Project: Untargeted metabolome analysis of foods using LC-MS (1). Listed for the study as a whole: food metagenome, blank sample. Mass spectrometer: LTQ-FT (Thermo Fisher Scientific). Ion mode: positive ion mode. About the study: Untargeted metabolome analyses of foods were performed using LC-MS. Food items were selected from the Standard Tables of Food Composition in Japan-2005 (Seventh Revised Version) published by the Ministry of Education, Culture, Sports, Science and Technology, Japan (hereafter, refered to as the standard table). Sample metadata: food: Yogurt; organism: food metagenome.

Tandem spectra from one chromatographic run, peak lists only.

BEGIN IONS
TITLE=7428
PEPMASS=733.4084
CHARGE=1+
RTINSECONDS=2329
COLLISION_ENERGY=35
717.380 999
589.340 766
571.349 725
484.243 609
483.352 516
502.424 468
553.260 444
570.470 371
694.028 351
501.436 344
588.535 342
482.286 300
549.283 286
466.322 256
369.128 221
699.362 207
370.125 206
552.259 185
456.227 164
465.461 161
500.398 157
569.243 153
351.290 150
587.337 134
352.149 133
371.126 130
439.225 126
548.301 125
464.326 124
436.367 114
458.270 112
457.205 100
551.198 92
682.269 90
700.454 89
561.379 89
END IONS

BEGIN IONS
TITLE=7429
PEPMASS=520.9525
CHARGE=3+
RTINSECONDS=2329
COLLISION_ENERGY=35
464.523 999
696.233 475
465.379 50
END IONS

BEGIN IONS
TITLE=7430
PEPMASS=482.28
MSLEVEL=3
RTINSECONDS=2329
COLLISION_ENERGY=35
369.182 999
464.275 555
351.124 324
454.381 91
368.435 90
300.128 66
END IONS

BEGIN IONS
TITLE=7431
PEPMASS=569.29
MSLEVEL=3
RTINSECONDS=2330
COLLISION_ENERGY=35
551.302 999
456.265 526
438.139 388
552.331 133
533.361 122
534.256 101
482.140 98
541.301 86
369.089 58
339.233 54
505.695 50
524.392 49
464.081 49
END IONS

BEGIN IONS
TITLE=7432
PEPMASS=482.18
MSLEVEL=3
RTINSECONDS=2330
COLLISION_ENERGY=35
369.024 999
464.225 490
351.115 308
300.256 61
END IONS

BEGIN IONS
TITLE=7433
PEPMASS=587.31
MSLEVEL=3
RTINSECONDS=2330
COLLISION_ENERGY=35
569.309 999
551.273 379
456.056 88
END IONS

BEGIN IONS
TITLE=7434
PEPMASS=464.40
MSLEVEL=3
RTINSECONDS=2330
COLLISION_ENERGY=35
245.088 999
217.150 976
452.413 249
411.551 138
246.174 102
443.387 96
338.025 52
449.384 49
403.528 47
326.293 40
END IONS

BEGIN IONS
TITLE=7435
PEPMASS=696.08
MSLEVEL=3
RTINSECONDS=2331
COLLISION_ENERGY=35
573.901 999
630.194 795
687.431 450
565.594 201
574.537 193
508.108 116
674.501 115
580.549 97
245.096 85
621.026 80
658.284 67
542.342 65
581.605 59
638.860 49
570.201 48
360.559 42
END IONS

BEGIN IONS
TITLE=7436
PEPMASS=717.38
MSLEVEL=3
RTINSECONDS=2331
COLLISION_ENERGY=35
699.492 999
531.273 515
530.275 425
529.325 391
482.350 390
698.725 382
416.718 324
418.253 306
553.487 251
682.368 163
654.366 160
401.200 154
227.121 143
337.430 141
525.450 140
664.464 129
466.531 115
571.359 113
368.895 112
386.213 109
329.657 93
514.472 88
681.142 87
216.132 87
399.404 86
417.548 81
551.102 79
464.887 77
501.458 74
351.254 71
393.362 68
570.469 68
586.157 65
700.324 64
640.316 62
589.567 60
END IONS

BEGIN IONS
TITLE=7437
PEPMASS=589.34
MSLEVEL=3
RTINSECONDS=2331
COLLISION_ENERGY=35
571.419 999
570.181 563
553.281 473
552.365 319
440.105 117
543.365 87
456.933 87
457.958 74
535.467 63
474.101 56
402.225 46
561.468 45
END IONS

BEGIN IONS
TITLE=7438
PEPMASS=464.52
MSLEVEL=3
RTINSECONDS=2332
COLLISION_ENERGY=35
245.091 999
217.159 839
452.495 210
426.682 160
383.203 151
425.923 115
326.045 54
END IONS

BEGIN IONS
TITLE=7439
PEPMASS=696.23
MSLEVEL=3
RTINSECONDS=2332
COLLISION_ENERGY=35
574.059 999
629.865 460
687.506 266
630.525 192
674.456 143
621.201 108
565.815 100
508.033 86
688.213 83
647.339 80
639.269 67
245.193 49
678.703 45
583.392 44
570.306 43
END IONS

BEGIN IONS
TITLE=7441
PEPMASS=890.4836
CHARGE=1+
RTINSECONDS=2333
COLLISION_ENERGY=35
872.461 999
741.369 814
759.376 755
723.332 502
658.391 411
640.310 363
569.253 338
587.381 336
854.366 279
622.334 178
551.239 138
836.473 130
470.195 71
559.329 47
612.126 47
724.385 42
488.291 41
END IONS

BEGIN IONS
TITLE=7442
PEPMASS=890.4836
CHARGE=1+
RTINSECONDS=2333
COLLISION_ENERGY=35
872.490 999
741.349 969
759.376 793
640.292 445
587.302 410
658.298 410
569.274 405
723.369 392
854.376 289
873.576 281
742.424 183
760.378 170
622.315 167
836.389 146
551.273 136
724.411 125
470.242 75
641.396 68
855.422 66
659.414 59
570.363 57
837.414 56
623.401 56
588.278 53
612.289 46
END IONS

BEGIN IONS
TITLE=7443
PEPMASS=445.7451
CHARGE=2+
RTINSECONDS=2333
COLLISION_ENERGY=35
436.907 999
587.351 568
759.390 364
304.269 314
427.807 308
569.329 191
658.298 185
403.313 113
488.226 111
741.357 88
470.289 79
586.714 77
720.443 77
702.474 70
380.106 67
640.276 66
591.185 56
233.128 56
171.009 43
END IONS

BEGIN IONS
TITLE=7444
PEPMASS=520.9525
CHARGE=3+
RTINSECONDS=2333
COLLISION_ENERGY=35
464.457 999
696.063 529
END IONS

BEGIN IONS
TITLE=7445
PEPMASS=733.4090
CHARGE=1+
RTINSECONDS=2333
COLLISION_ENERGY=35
483.203 999
588.341 971
716.386 966
570.372 900
501.214 640
482.221 499
717.436 483
552.333 438
589.370 395
571.377 388
465.178 363
548.316 344
370.041 301
484.331 298
369.057 260
500.221 253
502.285 226
569.256 210
587.261 210
553.289 186
435.338 168
350.996 165
464.247 159
551.366 159
547.420 158
698.431 157
466.225 143
549.350 143
456.173 135
352.063 122
457.226 122
681.342 121
439.230 119
473.343 118
434.222 112
438.263 109
END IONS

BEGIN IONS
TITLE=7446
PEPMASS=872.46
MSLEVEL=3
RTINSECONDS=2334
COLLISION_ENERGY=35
569.321 999
854.561 968
836.510 521
470.223 484
551.329 440
587.327 344
573.560 215
452.020 196
422.293 146
759.558 130
399.373 123
541.273 123
684.559 115
385.352 113
336.211 112
423.241 110
488.178 105
828.241 103
453.193 82
552.171 74
741.493 71
640.485 69
282.057 66
493.115 58
269.992 57
697.305 56
537.565 52
486.570 51
622.640 50
425.309 48
664.275 48
559.490 43
478.245 42
476.301 41
440.549 40
END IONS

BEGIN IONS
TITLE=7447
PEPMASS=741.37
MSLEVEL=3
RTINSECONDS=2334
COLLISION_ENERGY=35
723.347 999
705.442 194
571.294 78
624.237 55
706.263 53
553.366 52
697.283 42
END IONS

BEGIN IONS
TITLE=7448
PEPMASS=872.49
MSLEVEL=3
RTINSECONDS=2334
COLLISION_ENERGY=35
854.373 999
569.323 914
551.373 589
836.570 475
587.392 357
470.256 254
573.430 204
399.212 177
702.475 172
385.344 149
488.265 146
452.271 137
534.260 105
759.443 94
486.332 92
684.453 82
552.245 79
541.270 79
555.392 79
341.235 78
422.127 75
828.467 62
640.185 62
286.246 59
524.476 59
559.257 54
440.378 54
425.357 53
371.032 49
542.302 49
723.327 48
453.430 43
460.312 40
666.464 40
END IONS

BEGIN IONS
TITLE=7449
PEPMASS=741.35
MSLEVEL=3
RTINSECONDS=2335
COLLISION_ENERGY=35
723.371 999
705.381 275
525.175 59
571.415 54
553.350 52
642.284 50
724.514 48
END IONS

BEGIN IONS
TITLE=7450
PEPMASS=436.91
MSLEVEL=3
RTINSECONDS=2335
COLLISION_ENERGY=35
427.871 999
171.018 470
333.836 133
418.876 131
300.121 108
142.993 96
286.285 85
392.640 66
401.281 61
351.759 51
385.409 47
END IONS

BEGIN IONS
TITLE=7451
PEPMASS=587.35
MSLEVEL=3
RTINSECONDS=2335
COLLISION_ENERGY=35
569.279 999
551.400 364
470.091 78
559.330 55
488.285 42
440.431 40
END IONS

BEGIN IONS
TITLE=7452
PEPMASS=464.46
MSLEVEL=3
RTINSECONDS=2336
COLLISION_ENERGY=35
245.136 999
217.078 518
411.705 355
443.545 244
452.715 243
429.540 225
449.891 205
337.918 100
227.226 99
432.121 98
199.248 67
383.138 54
218.316 45
402.883 42
END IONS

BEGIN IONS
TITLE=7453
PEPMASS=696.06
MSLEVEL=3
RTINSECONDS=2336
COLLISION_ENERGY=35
687.445 999
573.896 930
629.985 729
620.954 304
565.662 276
574.523 232
580.617 190
570.437 158
674.117 125
647.225 96
616.526 84
657.459 80
244.913 75
688.053 73
507.878 69
326.317 68
552.551 67
658.485 60
671.563 58
542.506 53
499.082 47
615.872 42
347.208 40
END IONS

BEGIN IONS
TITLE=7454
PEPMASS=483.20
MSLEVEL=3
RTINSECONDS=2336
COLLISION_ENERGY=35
369.242 999
369.985 659
465.187 654
352.310 421
351.116 317
455.329 141
464.330 132
439.364 60
135.314 54
301.181 49
324.202 46
END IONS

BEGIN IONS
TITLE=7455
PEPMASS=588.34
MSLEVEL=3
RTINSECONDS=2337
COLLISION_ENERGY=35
552.321 999
570.262 576
560.559 512
569.086 364
438.260 334
288.220 303
542.438 120
END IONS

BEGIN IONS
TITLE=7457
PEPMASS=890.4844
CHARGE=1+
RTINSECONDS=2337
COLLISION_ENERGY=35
872.553 999
741.362 869
759.446 727
723.297 470
640.331 408
569.239 392
587.341 358
854.386 354
658.317 353
622.341 210
551.228 135
836.288 114
470.300 77
612.278 61
705.469 55
720.360 51
724.195 50
END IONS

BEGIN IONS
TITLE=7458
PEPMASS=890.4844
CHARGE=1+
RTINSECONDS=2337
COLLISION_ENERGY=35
872.470 999
741.341 877
759.386 852
658.331 419
569.250 393
723.340 387
640.303 362
587.290 360
854.385 309
873.450 212
622.295 191
836.333 161
742.371 149
551.253 136
724.328 106
760.365 103
470.172 77
612.277 66
659.411 55
488.247 48
570.244 45
855.376 43
541.336 42
END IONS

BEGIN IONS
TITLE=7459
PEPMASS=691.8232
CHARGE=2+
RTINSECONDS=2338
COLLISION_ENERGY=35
601.476 999
1038.558 232
924.532 220
592.441 139
593.083 135
754.416 111
674.460 102
1139.450 86
591.428 84
683.127 80
976.458 79
587.398 72
1201.602 68
792.333 60
578.829 58
407.228 58
520.011 50
345.198 50
583.732 44
629.257 42
END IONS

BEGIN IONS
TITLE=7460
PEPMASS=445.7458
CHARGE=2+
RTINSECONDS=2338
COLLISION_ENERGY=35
436.780 999
587.285 739
759.449 446
427.729 327
304.129 282
658.332 238
569.260 205
702.455 129
403.240 118
488.203 113
741.321 102
470.267 82
233.189 69
640.416 65
591.359 60
380.187 56
720.435 52
171.041 45
172.964 40
END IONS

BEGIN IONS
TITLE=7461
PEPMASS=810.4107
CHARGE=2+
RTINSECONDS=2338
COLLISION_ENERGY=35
801.604 999
710.534 322
711.374 290
893.314 222
719.965 221
1234.548 160
866.631 139
1237.599 139
675.715 127
737.268 125
1350.724 110
1006.468 109
793.297 107
712.449 94
709.638 92
727.500 90
619.733 89
684.380 85
556.399 72
883.480 71
865.682 69
702.561 66
641.435 59
597.425 54
670.432 52
1421.620 47
1363.634 47
792.685 46
695.501 44
END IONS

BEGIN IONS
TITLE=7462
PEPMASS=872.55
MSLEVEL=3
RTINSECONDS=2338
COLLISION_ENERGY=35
854.449 999
569.283 958
551.306 854
399.117 370
587.401 357
836.328 352
470.037 283
702.551 213
684.502 185
573.425 149
422.837 132
353.183 123
486.437 114
488.162 114
452.461 102
385.333 99
818.573 92
533.665 91
759.347 88
658.402 78
826.628 78
640.371 78
453.351 77
555.497 77
524.435 77
537.099 68
470.654 65
741.535 62
482.402 59
404.854 55
523.777 55
541.472 52
612.094 50
407.001 50
278.137 45
780.954 45
END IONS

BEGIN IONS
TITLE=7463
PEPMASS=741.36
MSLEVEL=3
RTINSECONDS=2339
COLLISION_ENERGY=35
723.379 999
705.328 260
525.277 93
624.254 74
571.404 63
706.341 55
594.327 54
612.282 53
569.093 52
713.204 45
724.334 42
END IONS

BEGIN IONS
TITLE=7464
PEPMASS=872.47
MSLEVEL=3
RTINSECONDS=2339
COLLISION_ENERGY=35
854.604 999
569.246 865
551.265 571
836.515 456
587.271 408
573.444 324
470.313 273
452.052 214
684.453 190
488.155 187
524.223 161
702.440 140
422.243 129
741.309 110
399.216 98
534.252 97
286.066 95
541.274 95
818.533 90
853.742 87
469.559 86
405.226 75
353.170 74
640.434 73
826.473 70
385.412 69
423.296 67
440.403 62
810.550 62
341.222 61
486.201 59
270.009 58
381.134 58
644.405 57
371.183 54
533.449 54
END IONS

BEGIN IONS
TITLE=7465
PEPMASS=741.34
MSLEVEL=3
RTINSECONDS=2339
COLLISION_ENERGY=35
723.310 999
705.298 115
642.386 85
571.374 75
594.227 51
495.250 51
724.452 45
624.179 44
END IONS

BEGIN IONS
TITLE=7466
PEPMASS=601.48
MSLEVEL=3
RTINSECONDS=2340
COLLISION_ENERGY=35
592.559 999
587.443 644
519.916 383
583.742 377
578.791 340
544.946 134
588.168 97
511.241 80
541.455 75
447.936 60
502.569 58
407.448 58
535.476 49
497.524 49
543.861 45
591.234 44
530.961 44
574.945 41
569.729 41
END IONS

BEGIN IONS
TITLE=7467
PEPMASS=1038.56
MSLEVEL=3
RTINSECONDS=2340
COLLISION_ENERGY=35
1010.663 999
1021.680 765
896.381 729
632.309 673
924.612 288
923.741 255
794.391 254
1003.329 206
942.627 150
976.241 125
696.667 120
1020.444 120
795.362 106
1008.725 95
967.755 91
907.719 85
653.687 85
811.488 83
993.691 81
1004.599 80
737.793 78
726.482 70
796.400 66
539.274 60
985.707 52
301.576 50
599.369 44
511.004 44
END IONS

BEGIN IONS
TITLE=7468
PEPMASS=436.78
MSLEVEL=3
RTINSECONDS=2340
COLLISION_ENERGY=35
427.805 999
171.059 642
418.731 216
143.081 167
351.793 147
342.787 122
385.405 108
299.891 94
417.109 86
333.928 48
286.343 47
399.180 46
END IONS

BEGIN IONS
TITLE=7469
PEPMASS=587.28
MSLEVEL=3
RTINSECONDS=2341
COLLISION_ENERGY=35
569.254 999
551.279 254
559.193 74
488.197 60
542.549 47
END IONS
